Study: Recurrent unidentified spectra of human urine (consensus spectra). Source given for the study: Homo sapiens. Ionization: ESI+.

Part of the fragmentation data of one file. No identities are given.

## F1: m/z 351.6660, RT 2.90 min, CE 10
# Product m/z;abundance
86.0964;1
114.0662;1
132.1019;1
286.1189;1
295.1236;1
329.3234;1
334.0313;1
342.6606;1
343.1540;1
351.6659;100

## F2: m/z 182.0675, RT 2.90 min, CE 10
# Product m/z;abundance
182.0677;100

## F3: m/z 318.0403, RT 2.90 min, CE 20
# Product m/z;abundance
184.0397;62
202.0503;59
212.0009;64
214.0161;100
230.0110;41
230.0227;17
232.0286;23
256.0380;25
272.0333;38
318.0391;17

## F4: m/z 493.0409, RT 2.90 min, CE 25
# Product m/z;abundance
68.0497;8
173.1287;2
201.1237;4
225.0324;100
229.9936;19
243.0431;37
248.0042;9
269.0222;5
274.0041;2
315.0467;4

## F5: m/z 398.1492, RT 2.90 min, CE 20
# Product m/z;abundance
136.0614;3
223.9611;2
249.9770;10
266.1068;52
267.1103;4
267.9879;2
293.9668;4
297.9905;2
351.9727;2
398.1492;100

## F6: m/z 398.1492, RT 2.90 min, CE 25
# Product m/z;abundance
136.0614;5
194.0492;2
223.9612;1
249.9771;7
266.1068;100
267.1103;8
293.9669;1
351.9725;1
398.1491;47

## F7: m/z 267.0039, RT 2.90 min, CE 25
# Product m/z;abundance
84.9598;100
102.9704;28
120.9810;16
138.9914;4
152.0553;4
220.9990;5
239.0094;7
242.0089;8
243.9916;5
257.0196;85

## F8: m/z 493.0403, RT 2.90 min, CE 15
# Product m/z;abundance
225.0323;100
229.9933;14
243.0428;38
248.0041;9
269.0221;27
290.1716;6
297.0355;7
315.0463;47
359.0364;24
403.0252;30

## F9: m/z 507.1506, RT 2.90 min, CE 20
# Product m/z;abundance
123.0789;3
182.0669;1
299.0997;6
333.0215;1
352.1507;1
354.1598;1
420.1197;3
446.1345;1
507.1510;100

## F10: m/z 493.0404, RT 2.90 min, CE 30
# Product m/z;abundance
68.0497;15
157.9901;3
162.9512;5
173.1288;2
199.0168;3
211.9829;3
225.0323;100
229.9936;19
243.0429;40
248.0040;7

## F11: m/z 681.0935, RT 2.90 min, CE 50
# Product m/z;abundance
140.0009;43
142.0165;42
158.0114;50
160.0271;46
186.0064;77
204.0170;100
212.0221;78
230.0327;46
236.0221;33
254.0327;57

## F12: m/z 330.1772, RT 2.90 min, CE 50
# Product m/z;abundance
55.0537;3
70.0646;5
85.0279;3
86.0707;2
114.0657;100
115.0690;2
131.9738;4
154.0495;4
186.0209;7
217.0830;3

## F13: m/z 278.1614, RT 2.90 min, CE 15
# Product m/z;abundance
162.0221;1
173.9724;4
176.0821;33
191.9833;1
232.0142;1
236.0234;1
250.0253;1
256.0358;1
260.1128;1
278.1615;100

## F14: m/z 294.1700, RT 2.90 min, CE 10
# Product m/z;abundance
276.1594;2
294.1699;100

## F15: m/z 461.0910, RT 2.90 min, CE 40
# Product m/z;abundance
110.0716;12
142.0179;4
152.0323;4
160.0285;4
172.0285;3
180.0336;12
198.0443;100
216.0548;40
242.0342;13
260.0446;20

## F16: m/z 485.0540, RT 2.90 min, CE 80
# Product m/z;abundance
56.9650;14
97.9915;42
116.0020;100
134.0126;88
152.0232;5
198.9735;5
208.0282;7
221.9896;11
240.0002;71
258.0108;46

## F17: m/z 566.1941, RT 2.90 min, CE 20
# Product m/z;abundance
182.0674;100

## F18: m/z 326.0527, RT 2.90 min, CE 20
# Product m/z;abundance
144.9924;14
163.0031;18
182.0679;6
208.0142;9
256.0360;8
266.0203;68
284.0308;100
298.0595;6
302.0416;16
303.0016;8

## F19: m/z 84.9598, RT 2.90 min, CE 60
# Product m/z;abundance
56.0496;1
56.9649;100
57.9349;1
74.9755;2

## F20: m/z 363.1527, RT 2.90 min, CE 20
# Product m/z;abundance
171.0630;100
182.0675;7
187.0402;11
187.0874;2
245.0335;2
247.0494;2
265.0600;6
302.9478;5
320.9580;5
335.0657;6

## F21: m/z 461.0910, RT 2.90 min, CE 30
# Product m/z;abundance
110.0716;12
152.0321;13
180.0333;9
198.0440;76
216.0546;31
242.0339;62
260.0444;100
269.1613;9
302.0985;17
371.0762;17

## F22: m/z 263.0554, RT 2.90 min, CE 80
# Product m/z;abundance
56.9650;100
72.9373;7
84.9599;62
85.0286;5
90.9479;10
98.9868;7
102.9705;18
116.9974;15
120.9810;7
135.0079;12

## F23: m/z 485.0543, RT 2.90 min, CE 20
# Product m/z;abundance
258.0109;1
309.0239;5
327.0325;100
341.0481;1
345.0432;2
350.0488;1
371.0590;2
485.0559;4

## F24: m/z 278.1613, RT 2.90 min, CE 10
# Product m/z;abundance
130.0501;1
162.0221;1
173.9724;2
176.0819;7
191.9833;1
232.0143;2
250.0248;1
256.0356;1
260.1128;1
278.1613;100

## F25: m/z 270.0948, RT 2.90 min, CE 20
# Product m/z;abundance
104.0697;1
180.9982;2
185.0416;3
188.9242;1
189.9919;1
224.1279;6
228.0541;6
243.0838;6
246.0648;2
270.0949;100

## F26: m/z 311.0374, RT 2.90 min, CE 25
# Product m/z;abundance
88.0381;7
120.0103;4
135.0042;100
144.9798;12
162.9905;15
181.0098;9
190.0161;10
199.0206;32
213.1227;6
311.0374;10

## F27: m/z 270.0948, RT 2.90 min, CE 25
# Product m/z;abundance
85.0273;4
104.0696;5
175.0860;5
185.0415;9
188.9241;4
224.1278;23
228.0540;14
243.0837;13
246.0647;6
270.0949;100

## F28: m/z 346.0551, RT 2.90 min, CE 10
# Product m/z;abundance
152.0569;22
346.0551;100

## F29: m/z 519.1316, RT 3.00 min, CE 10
# Product m/z;abundance
167.0541;10
198.0602;100
199.0638;4
322.0764;3
330.9972;4
353.0321;27
353.0740;6
371.0348;5
375.9948;3
489.0194;9

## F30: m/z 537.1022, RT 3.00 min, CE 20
# Product m/z;abundance
123.8515;2
167.0562;6
178.2293;2
273.7560;2
339.3374;2
360.9093;2
371.0528;45
371.0789;2
389.0632;100
407.0739;3

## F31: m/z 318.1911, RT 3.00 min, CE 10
# Product m/z;abundance
317.1784;1
318.1301;1
318.1911;100

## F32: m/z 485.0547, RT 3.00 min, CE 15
# Product m/z;abundance
309.0259;6
318.0274;2
327.0328;100
341.0484;1
345.0446;2
350.0491;1
369.0434;3
371.0583;2
425.0334;3
485.0563;24

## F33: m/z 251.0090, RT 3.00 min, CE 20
# Product m/z;abundance
84.9600;100
98.9844;8
102.9706;37
120.9812;27
138.9917;9
205.0162;22
209.1331;16
223.0154;11
241.0248;64
251.0096;15

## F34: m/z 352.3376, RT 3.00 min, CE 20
# Product m/z;abundance
75.0263;8
91.0576;7
93.0369;16
105.0733;5
167.0566;100
168.0600;8
229.0862;5
329.3237;39
346.0589;5
352.3398;8

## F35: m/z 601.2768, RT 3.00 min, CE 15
# Product m/z;abundance
601.2762;100

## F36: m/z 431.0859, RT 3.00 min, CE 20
# Product m/z;abundance
167.0565;13
183.0516;14
208.9537;12
227.0157;15
248.9812;18
248.9976;24
251.0917;19
371.0523;100
389.0621;78
390.0234;40

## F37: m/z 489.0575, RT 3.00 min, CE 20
# Product m/z;abundance
221.0650;19
229.0490;8
262.9875;9
291.0709;22
292.9974;17
323.0082;38
341.0188;100
357.0152;17
375.0258;29
489.0551;52

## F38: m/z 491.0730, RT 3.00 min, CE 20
# Product m/z;abundance
68.9447;2
83.9497;2
132.0034;3
144.9275;2
228.0072;2
287.9029;1
315.0394;100
354.4029;2
375.0136;7
491.0716;31

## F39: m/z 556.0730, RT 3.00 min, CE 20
# Product m/z;abundance
167.0564;4
340.0475;1
389.0251;5
390.0234;100
408.0336;12

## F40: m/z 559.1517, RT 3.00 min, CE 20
# Product m/z;abundance
136.0622;7
137.0458;2
152.0537;1
167.0566;1
216.8505;2
268.1048;3
291.0707;100
293.1930;1
393.0363;2
393.3095;1

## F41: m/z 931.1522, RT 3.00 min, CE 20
# Product m/z;abundance
86.9644;4
309.0221;47
327.0329;66
377.0910;4
425.0341;5
485.0545;100
485.0921;6
572.0424;4
579.0921;8
763.3755;5

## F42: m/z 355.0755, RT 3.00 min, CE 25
# Product m/z;abundance
136.0621;5
178.0865;7
179.0688;3
179.0901;11
223.0330;100
269.0220;7
285.9628;3
295.0021;5
309.0490;3
313.0126;4

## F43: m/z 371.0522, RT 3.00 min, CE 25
# Product m/z;abundance
223.0136;27
241.0242;100
259.0347;30
271.0534;17
328.0464;10
345.0731;6
346.0569;62
347.0606;5
364.0676;10
371.0525;33

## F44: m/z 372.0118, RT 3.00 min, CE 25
# Product m/z;abundance
196.0971;5
207.9781;13
229.9849;11
247.9956;9
259.0357;5
271.9956;34
283.9957;19
286.0112;6
344.0169;100
362.0274;11

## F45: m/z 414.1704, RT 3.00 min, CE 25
# Product m/z;abundance
136.0618;4
145.0499;43
205.0534;100
220.0975;3
222.0799;97
238.1083;8
250.9637;3
344.9777;5
355.1174;2
386.0183;4

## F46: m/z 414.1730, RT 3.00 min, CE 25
# Product m/z;abundance
112.0740;43
129.1006;24
157.0956;17
167.0548;17
170.0657;17
175.1063;12
198.0609;100
199.1062;28
217.1171;58
226.0388;68

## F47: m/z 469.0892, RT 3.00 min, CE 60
# Product m/z;abundance
56.9648;2
70.0653;3
84.0445;3
84.0808;3
136.0618;3
172.9523;5
190.9631;7
204.0091;17
242.0331;5
248.0355;100

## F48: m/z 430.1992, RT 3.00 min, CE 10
# Product m/z;abundance
140.0163;4
178.2265;2
182.0271;26
254.0481;5
301.1333;5
318.9221;1
320.9188;1
358.0580;2
421.1917;2
430.1992;100

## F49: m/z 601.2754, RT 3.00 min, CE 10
# Product m/z;abundance
231.1717;1
307.2235;1
320.0534;1
353.4061;1
357.0392;1
398.9844;1
503.0272;1
562.8572;1
592.4076;1
601.2753;100

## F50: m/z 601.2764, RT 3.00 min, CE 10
# Product m/z;abundance
108.8521;1
151.9367;1
153.0405;3
280.2183;2
340.7057;1
342.9980;1
432.9248;1
587.3008;1
589.4437;1
601.2756;100

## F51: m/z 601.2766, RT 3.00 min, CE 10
# Product m/z;abundance
67.9546;2
152.2014;2
370.0343;2
381.8167;2
440.8409;2
487.9998;2
503.0297;3
508.9181;2
581.7133;2
601.2755;100

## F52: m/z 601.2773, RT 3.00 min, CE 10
# Product m/z;abundance
216.1114;2
217.7940;2
275.7833;2
304.6828;2
323.6569;2
433.3217;2
469.3297;2
522.5550;2
542.3765;2
601.2770;100

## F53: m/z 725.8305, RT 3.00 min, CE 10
# Product m/z;abundance
167.0565;12
189.0391;8
230.2581;7
239.1010;16
483.7649;6
550.1245;6
563.7789;12
589.5791;7
692.5947;7
725.8309;100

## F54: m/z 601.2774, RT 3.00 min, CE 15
# Product m/z;abundance
59.9427;2
64.9282;1
148.1105;1
327.9932;2
333.1637;1
357.1302;1
369.2545;1
470.7252;1
579.0576;1
601.2766;100

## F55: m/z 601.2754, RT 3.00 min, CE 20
# Product m/z;abundance
67.9498;3
129.1019;6
153.0409;7
178.2258;13
181.0487;4
184.8981;3
302.1982;3
330.0597;5
508.2433;7
601.2755;100

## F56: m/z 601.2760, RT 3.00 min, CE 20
# Product m/z;abundance
126.8826;3
129.1023;5
153.0408;4
326.9936;7
327.9924;6
330.0611;3
566.6403;3
592.7662;3
598.5895;3
601.2762;100

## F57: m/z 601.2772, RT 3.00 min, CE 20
# Product m/z;abundance
128.0982;3
129.1024;5
199.2569;3
244.8946;3
286.9797;2
350.3160;2
508.2445;5
592.2706;3
592.7678;6
601.2766;100

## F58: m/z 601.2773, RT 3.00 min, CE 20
# Product m/z;abundance
129.1023;10
153.0410;3
324.9949;3
326.9940;8
330.0605;5
353.9591;3
508.2457;5
592.2714;5
592.7629;4
601.2770;100

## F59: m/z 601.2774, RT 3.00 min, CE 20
# Product m/z;abundance
78.0539;3
98.9076;2
129.1024;6
139.0851;3
167.0566;3
205.8943;3
405.4903;3
434.2861;3
586.2006;3
601.2769;100

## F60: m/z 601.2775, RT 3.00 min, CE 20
# Product m/z;abundance
112.8957;3
118.1591;3
129.1025;4
152.1526;3
215.7567;3
326.9949;3
508.2441;5
569.5734;3
581.2906;3
601.2772;100
